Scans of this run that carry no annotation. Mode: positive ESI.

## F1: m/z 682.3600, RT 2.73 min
m/z (Th):
682.3607,680.1798,665.4494,637.3033,609.4175,581.2427,525.1815,469.1097
intensity:
100,1,1,18,1,13,4,1

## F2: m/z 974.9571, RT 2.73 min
m/z (Th):
974.9603,659.2872,654.3328,640.3080,639.3102,638.3077,637.3024,581.2424
intensity:
39,78,17,3,6,10,100,15

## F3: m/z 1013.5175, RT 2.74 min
m/z (Th):
1013.5276,736.4101,695.3546,659.2984,654.3275,637.3062,581.2437,100.1142
intensity:
24,76,4,4,22,100,14,4

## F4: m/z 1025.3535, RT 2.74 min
m/z (Th):
859.9990,821.4493,821.4089,736.4050,695.3870,695.3429,675.2518,638.3229,637.3209,389.0645,371.0520,195.0351,116.9663
intensity:
5,4,4,4,12,16,11,9,3,100,79,73,5

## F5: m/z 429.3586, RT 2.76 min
m/z (Th):
369.2321,313.2036,295.1949
intensity:
12,17,100

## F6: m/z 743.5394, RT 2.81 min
m/z (Th):
743.5484,683.5274,609.5037,609.4825,591.4893,437.1233,413.2725,413.0598,395.2586,371.2593,353.2688,279.2130,175.0442
intensity:
56,65,10,5,11,3,100,5,5,17,17,4,18

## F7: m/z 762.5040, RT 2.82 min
m/z (Th):
762.5052,702.5146,700.5145,699.5128,626.4724,625.4676,608.4760,607.4500,450.2335,432.2272,431.2587,430.2569,387.2400,369.2348,313.2050,295.1937
intensity:
100,3,16,4,2,3,2,3,3,72,5,3,3,8,4,22

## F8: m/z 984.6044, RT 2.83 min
m/z (Th):
984.5984,654.3331,637.3028,581.2484
intensity:
4,51,100,10

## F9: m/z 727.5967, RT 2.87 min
m/z (Th):
727.5938,710.4912,667.5137,667.4718,667.3504,664.4811,664.4516,642.4463,533.3753,533.3174,533.2894,397.2594,371.0546,253.0869,197.0432,196.0396,195.0341,59.0628
intensity:
100,9,9,15,9,7,9,17,9,8,19,7,6,15,7,14,60,14

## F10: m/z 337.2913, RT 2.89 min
m/z (Th):
337.2926,320.2898,319.2809,279.0907,277.0281,238.0771,238.0423,217.0137,216.9829,216.9501,207.0973,201.0542,201.0460,195.0363,174.9231,126.0924,99.0634,59.0622
intensity:
100,3,3,24,5,1,1,2,1,2,1,2,4,4,3,1,2,7

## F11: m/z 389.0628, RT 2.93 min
m/z (Th):
389.0680,371.0545,195.0358,134.9780,116.9680
intensity:
7,22,100,4,29

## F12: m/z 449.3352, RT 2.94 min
m/z (Th):
432.3491,431.3578,431.0120,346.9304,255.0070,254.0986,253.0861,241.1192,238.9469,195.0372,167.9894,116.9690,59.0627
intensity:
3,9,9,8,27,7,20,7,10,28,4,14,100

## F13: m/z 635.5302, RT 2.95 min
m/z (Th):
635.5239,633.4969,575.3777,575.2119,515.3612,509.2885,441.3177,383.3079,373.2293,371.2520,355.2141,353.1938,337.2088,237.0898,217.0150,195.0409,195.0301,59.0621
intensity:
100,4,3,3,4,8,4,13,24,4,80,5,18,9,3,4,3,26

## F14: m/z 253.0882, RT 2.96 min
m/z (Th):
253.0897,195.0363,134.9788,116.9681,59.0627
intensity:
10,100,6,73,40

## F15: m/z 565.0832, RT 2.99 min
m/z (Th):
371.0527,329.0067,310.9956,195.0354
intensity:
100,11,4,24

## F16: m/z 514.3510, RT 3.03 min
m/z (Th):
479.3979,479.2543,461.3943,455.2730,455.2564,454.1984,415.2065,395.2443,393.9532,365.1501,321.2103,297.1130,295.1931,219.1796,219.1712,205.1344,205.1172,100.1103
intensity:
15,10,38,70,13,14,9,37,13,8,100,11,19,22,7,13,20,56

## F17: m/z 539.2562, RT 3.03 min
m/z (Th):
539.2584,522.4454,522.4086,522.1395,504.4099,483.1822,480.2589,477.2867,477.2508,371.0475,350.3108,253.1250,231.0773,223.1672,213.0022,195.0328,159.0798,131.0843
intensity:
100,8,52,13,37,24,10,7,57,28,6,12,10,13,6,13,26,17

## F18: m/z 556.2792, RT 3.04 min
m/z (Th):
556.2809,539.2543,521.1503,483.1992,373.0987,372.1061,371.0974,357.0672,356.0643,355.0751,283.0516,282.0520,281.0462,268.9950,266.9967,225.0546,223.0619,159.0807
intensity:
14,94,11,12,100,12,31,90,16,21,31,10,21,22,14,13,17,20

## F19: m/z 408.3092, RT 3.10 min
m/z (Th):
408.3080,406.2924,391.3418,362.3037,266.1722,250.1777,248.1592,222.1860,221.1744,220.1659,206.1515,192.1342,178.1195,164.1034,149.0232,136.0725,94.0273,81.0197
intensity:
88,21,7,19,40,100,6,7,67,6,8,7,8,7,21,6,7,17

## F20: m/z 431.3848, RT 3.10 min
m/z (Th):
431.3803,321.2032,244.1871,237.0829,195.0363,134.9782,116.9690
intensity:
23,7,5,100,74,6,24

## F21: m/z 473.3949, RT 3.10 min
m/z (Th):
473.3940,417.2306,413.2733,279.0916,244.1854,237.0762,228.1886,201.0411,195.0364,173.1258,116.9676,88.0763,59.0620
intensity:
100,5,2,25,4,9,3,6,31,3,8,57,5

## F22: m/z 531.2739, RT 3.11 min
m/z (Th):
531.2737,411.1730,397.2054,397.1768,307.1207,277.0976,263.1271,261.1122,243.1007,235.1483,135.0777,133.0650,119.0852,111.0447
intensity:
100,9,8,2,5,2,10,2,2,3,2,11,51,2

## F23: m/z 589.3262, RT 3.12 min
m/z (Th):
589.3261,587.4683,529.2514,497.2047,427.0196,395.3087,395.0768,394.0713,232.9901,201.0437,195.0405,59.0621
intensity:
100,1,1,1,2,1,14,1,2,6,3,27

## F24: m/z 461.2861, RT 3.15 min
m/z (Th):
461.2854,425.3180,401.2594,379.2758,327.2291
intensity:
18,5,34,100,8

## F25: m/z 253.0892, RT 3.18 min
m/z (Th):
253.0901,195.0359,134.9784,116.9680,59.0626
intensity:
12,100,4,61,34

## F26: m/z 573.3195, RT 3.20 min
m/z (Th):
511.1692,453.2084,431.3298,411.0595,411.0370,379.2911,217.0179,195.0372,161.1346,133.1015,133.0644,116.9675,91.0553
intensity:
9,19,8,9,33,18,100,88,29,13,5,12,4

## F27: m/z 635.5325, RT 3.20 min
m/z (Th):
635.5322,633.5090,600.5165,575.2896,555.4625,553.2595,517.2542,441.3294,441.3021,373.2450,373.2189,367.2868,355.2150,337.2116,329.2410,195.0385,177.0898,59.0626
intensity:
100,2,3,6,4,4,6,5,5,4,2,2,24,3,2,4,4,13

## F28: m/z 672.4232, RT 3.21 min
m/z (Th):
655.4785,655.4532,637.4153,589.1057,577.0594,573.3317,573.3084,573.2438,573.2162,559.0523,547.0413,518.9829,459.2818,411.1963,381.2189,195.0394,161.1340,100.1144
intensity:
17,9,9,36,88,32,100,20,12,12,66,27,33,17,23,68,30,27

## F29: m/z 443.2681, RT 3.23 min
m/z (Th):
443.2679,383.2443,341.2354,327.2251,324.2289,323.2241,309.2106
intensity:
50,30,12,11,3,100,64

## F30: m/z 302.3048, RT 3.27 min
m/z (Th):
285.2858,285.2100,285.1848,267.2403,267.1960,249.1864,181.9694,123.0822,71.0505,59.0633,57.0766
intensity:
44,33,100,11,91,31,62,15,28,23,40

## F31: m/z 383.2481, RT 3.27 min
m/z (Th):
383.2500,341.2340,323.2222,309.2126
intensity:
20,18,100,3

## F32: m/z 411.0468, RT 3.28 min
m/z (Th):
411.0464,351.3083,217.0178
intensity:
16,10,100

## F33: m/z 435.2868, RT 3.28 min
m/z (Th):
435.2830,418.3342,417.3809,400.3379,400.3254,400.3083,354.3349,333.0244,314.9975,314.9814,217.0168,195.0388,183.0366,165.0288,127.0139,109.0295,109.0052,59.0656
intensity:
100,11,8,2,10,5,4,4,4,8,7,7,8,20,9,3,2,2

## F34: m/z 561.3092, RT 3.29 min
m/z (Th):
561.3096,367.2838,217.0163
intensity:
20,9,100

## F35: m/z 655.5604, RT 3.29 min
m/z (Th):
655.5625,638.3058,582.2495,581.2439,526.1973,59.0620
intensity:
49,100,47,5,5,9

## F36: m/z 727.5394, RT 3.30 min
m/z (Th):
727.5434,667.5181,607.4958,443.2671,383.2604,383.2415,323.2278,309.2114
intensity:
12,100,14,25,5,4,11,19

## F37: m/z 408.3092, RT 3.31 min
m/z (Th):
408.3071,391.2909,362.3015,294.1655,266.1694,250.1768,248.1633,222.1845,221.1748,220.1665,206.1504,192.1338,178.1198,164.1038,150.0880,149.0230,94.0254,81.0188
intensity:
50,6,23,5,28,100,5,4,77,13,11,5,8,8,7,17,5,15

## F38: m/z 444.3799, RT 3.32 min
m/z (Th):
444.3799,384.2456,324.2308,323.2256,310.2128,59.0628
intensity:
100,4,11,4,3,76

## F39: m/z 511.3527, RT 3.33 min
m/z (Th):
511.3579,390.9599,381.2760,317.1630,217.0083,185.0799,104.1047,59.0628
intensity:
100,24,5,8,4,2,2,23

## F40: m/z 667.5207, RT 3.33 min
m/z (Th):
609.3843,607.5375,607.4969,607.4750,545.2145,473.3516,383.2469,341.2303,327.2131,323.2285,309.2128,309.1960,195.0310
intensity:
4,13,50,17,3,28,35,17,5,100,33,13,11

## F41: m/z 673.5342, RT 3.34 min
m/z (Th):
673.5396,637.4568,637.4120,637.3962,631.5059,613.5302,613.4254,574.3256,479.3260,389.2567,367.2817,329.2419,287.3265,286.3073,253.0907,195.0380,100.1096,59.0634
intensity:
50,4,14,4,9,4,13,3,9,7,9,100,5,13,15,9,4,7

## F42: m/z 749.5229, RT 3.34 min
m/z (Th):
749.5325,691.4752,689.4989,689.4794,629.4760,615.4656,555.4016,497.3004,497.2720,465.2504,443.2658,443.2414,437.2774,405.2154,371.0390,367.2807,217.0114,195.0337
intensity:
61,6,75,13,100,8,4,4,4,46,7,5,5,15,9,3,4,10

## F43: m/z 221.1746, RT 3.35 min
m/z (Th):
163.1154,161.0294,118.9873,116.9691,100.9779,100.9658,98.9741,90.9503,81.0881,59.0722,59.0614
intensity:
78,78,100,33,15,77,46,73,41,23,86

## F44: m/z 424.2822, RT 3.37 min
m/z (Th):
424.2802,407.3670,407.3434,407.2961,407.2658,389.3580,383.2484,364.2602,364.2002,341.2469,323.2226,266.1577,239.1486,237.1477,236.1374,230.2444,222.1236,149.0181
intensity:
68,7,19,13,20,7,21,15,14,7,100,17,24,58,11,8,5,9

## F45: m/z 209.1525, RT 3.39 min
m/z (Th):
209.1559,173.1323,95.0817,81.0671,67.0598,59.0656
intensity:
100,10,17,5,12,16

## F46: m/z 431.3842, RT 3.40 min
m/z (Th):
431.3853,356.3485,237.0836,195.0357,134.9748,116.9684
intensity:
11,9,100,65,3,20

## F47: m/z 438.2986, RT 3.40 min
m/z (Th):
438.3015,421.3515,421.2711,403.3619,253.2569,239.1521,177.1028,169.0253,133.0837,113.0003,89.0652
intensity:
22,16,100,3,3,21,4,78,11,16,4

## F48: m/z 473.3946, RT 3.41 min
m/z (Th):
420.3919,413.3036,413.2517,391.2032,353.2430,353.2238,279.0984,279.0814,244.1852,237.0819,201.0419,195.0375,134.9824,116.9685,88.0756,59.0684,59.0623
intensity:
6,6,19,8,6,4,60,19,6,52,5,100,5,23,93,5,27

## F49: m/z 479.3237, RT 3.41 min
m/z (Th):
479.3214,461.3944,397.0140,314.9952,314.9773,305.1532,196.0436,195.0374,113.1497,100.1089,89.0663,88.0751,59.0617
intensity:
100,5,4,12,7,2,1,9,1,1,2,3,30

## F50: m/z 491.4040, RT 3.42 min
m/z (Th):
474.4467,456.3625,435.2166,433.3719,431.2913,431.2417,431.1814,429.2933,409.2922,371.1781,323.1090,280.9985,267.0522,195.0327,100.1259,100.1175,100.1074,59.0625
intensity:
5,23,7,11,5,59,7,29,18,8,12,7,7,30,3,22,3,100

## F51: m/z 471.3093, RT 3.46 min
m/z (Th):
454.2445,454.2139,453.3016,436.3958,436.3783,418.3922,412.1750,411.2775,411.0433,370.1404,370.1153,367.2720,351.2572,350.2332,349.2486,349.2387,328.0838,328.0701
intensity:
67,100,16,37,25,23,81,24,20,42,21,19,56,17,43,30,17,38

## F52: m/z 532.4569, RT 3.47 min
m/z (Th):
515.3494,515.3336,497.3867,489.2980,473.2656,472.2985,452.3997,435.3767,418.3699,416.2846,367.3543,195.0518,195.0391,195.0283,120.0889,119.0872,116.9646,100.1132
intensity:
21,20,53,61,46,59,82,32,80,20,20,18,17,21,27,46,18,100

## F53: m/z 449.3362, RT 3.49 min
m/z (Th):
449.3334,432.3459,414.3662,414.3280,372.1103,303.0038,195.0448,195.0274,59.0625
intensity:
100,14,3,12,2,4,8,4,71

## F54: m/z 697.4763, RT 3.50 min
m/z (Th):
639.4409,637.4119,637.3381,637.3021,637.2708,503.3657,393.0829,59.0686,59.0613
intensity:
10,26,18,100,10,9,4,6,30

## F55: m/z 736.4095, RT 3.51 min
m/z (Th):
736.4088,674.3951,100.1115,83.0870
intensity:
100,5,6,1

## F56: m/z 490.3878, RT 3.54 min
m/z (Th):
455.3598,455.3334,430.2464,393.3120,391.2952,325.2343,313.2719,238.0899,223.1301,143.0681,100.1128,83.0870
intensity:
13,16,20,6,10,4,7,3,6,4,100,10

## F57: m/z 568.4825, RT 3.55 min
m/z (Th):
568.4863,559.8630,551.4908,551.4528,533.4970,533.4557,515.4431,506.2761,505.4492,497.4485,497.4306,487.4426,473.4191,464.2957,448.9950,415.3560,279.2382,279.2231
intensity:
41,6,4,57,6,100,35,8,5,8,16,8,6,7,6,14,16,8

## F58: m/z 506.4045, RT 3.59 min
m/z (Th):
506.4006,489.3756,471.3669,471.2250,465.3005,397.3323,359.3120,355.2812,341.3023,267.2702,195.0387
intensity:
47,29,47,4,8,84,25,8,100,7,6

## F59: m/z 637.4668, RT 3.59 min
m/z (Th):
637.4641,629.4624,628.9473,581.2577,581.2324,579.4380,579.4163,577.2889,530.3939,525.1860,443.3483,443.2316,397.2639,393.0785,195.0382,133.0842,89.0610,59.0618
intensity:
100,4,18,14,13,5,3,6,7,8,5,3,4,5,7,5,4,6

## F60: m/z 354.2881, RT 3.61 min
m/z (Th):
354.2894,337.2459,294.0169,233.9823,232.9797,175.1569,175.1337,146.8682,103.0774,87.0428,59.0668,59.0500
intensity:
100,3,17,3,15,2,18,6,40,10,5,14

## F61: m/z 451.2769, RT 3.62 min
m/z (Th):
451.2797,416.3455,390.9747,330.9594,304.8735,259.2195,232.9816,195.0397,59.0635
intensity:
100,50,28,3,5,2,6,25,43

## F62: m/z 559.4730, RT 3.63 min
m/z (Th):
559.4665,499.2083,461.3746,381.1868,365.3417,365.3312,365.0922,219.0654,201.0476,147.1167,119.0866
intensity:
100,4,3,1,2,13,1,2,32,7,1

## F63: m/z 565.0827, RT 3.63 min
m/z (Th):
565.0815,371.0547,353.0418,329.0084,310.9973,295.0081,268.9534,195.0356,116.9703
intensity:
15,100,5,11,7,3,6,24,4

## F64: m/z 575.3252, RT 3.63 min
m/z (Th):
575.3224,558.4623,381.3055,278.2280,277.2195,217.0181
intensity:
21,14,4,3,3,100

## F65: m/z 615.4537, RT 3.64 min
m/z (Th):
615.4536,607.4562,606.9368,562.5058,555.2430,481.2079,480.7947,421.3517,353.2079,318.2724,317.2689,282.2545,281.2475,256.9669,195.0354,177.1124,133.0831,89.0596
intensity:
100,4,12,4,45,10,6,4,3,11,10,9,16,3,6,5,8,4

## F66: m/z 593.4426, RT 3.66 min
m/z (Th):
593.4421,584.9501,584.9286,576.4804,558.4615,535.3366,517.3370,517.3099,511.3545,399.2523,399.2284,353.2116,341.3365,341.3137,195.0345,177.1119,133.0844,89.0612
intensity:
100,3,18,6,4,11,5,4,7,3,2,3,2,5,8,6,2,5

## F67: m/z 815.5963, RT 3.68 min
m/z (Th):
815.5884,755.5615,681.5306,663.5219,457.2831,415.2725,397.2601,341.2370,323.2252
intensity:
86,41,11,9,100,7,12,4,29

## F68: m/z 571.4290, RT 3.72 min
m/z (Th):
562.9157,554.4842,554.4612,554.4287,553.4265,536.4525,518.4621,511.3623,500.4411,490.4696,472.4665,415.9667,372.2264,371.2230,319.2307,318.2052,133.0892,89.0603
intensity:
100,17,36,28,22,22,77,28,27,87,21,19,41,45,21,17,37,21

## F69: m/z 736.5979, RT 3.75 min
m/z (Th):
736.5963,557.9445,557.4435,415.2730,378.7904,378.3463,378.2895,377.3458,376.3412,361.3209,360.3182,359.3141,343.3103,342.3081,341.3026,323.2257,245.1586
intensity:
13,7,85,7,5,7,100,9,6,12,18,12,7,13,12,9,6

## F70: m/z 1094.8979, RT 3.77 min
m/z (Th):
915.7476,737.1017,736.5953,557.9430,557.4426,378.2891
intensity:
8,4,36,6,100,27

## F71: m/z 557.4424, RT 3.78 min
m/z (Th):
557.4426,415.2718,378.7891,378.2899,341.3087,323.2264,245.1597,223.0472,131.0025
intensity:
76,12,6,100,5,24,9,7,4

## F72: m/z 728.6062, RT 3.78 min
m/z (Th):
728.6004,711.4948,549.9614,549.4528,549.3422,486.8139,473.3227,399.3236,399.2957,399.2830,381.2961,370.7993,370.3252,370.3014,370.2062,369.7062,307.2552,280.1606
intensity:
43,12,5,100,37,10,10,4,14,9,11,4,4,50,8,8,6,7

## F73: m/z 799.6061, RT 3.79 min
m/z (Th):
799.6115,739.6163,739.5856,721.5637,665.5483,441.3068,440.9871,423.2962,399.2951,381.3033,307.2551,175.0433
intensity:
59,24,61,6,26,100,4,6,17,7,5,7

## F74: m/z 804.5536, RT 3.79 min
m/z (Th):
804.5623,791.5125,786.5181,774.5566,772.5743,755.5819,742.6218,681.5277,625.4073,594.4103,576.4257,576.4041,530.3903,462.4317,446.3135,446.2549,397.2564,323.2321
intensity:
100,8,15,21,11,17,10,10,32,34,9,11,18,17,9,49,26,12

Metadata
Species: Homo sapiens
Sample: method: positive mode QTOF; clinical group: bipolar disorder (type I); material: fasted plasma
Data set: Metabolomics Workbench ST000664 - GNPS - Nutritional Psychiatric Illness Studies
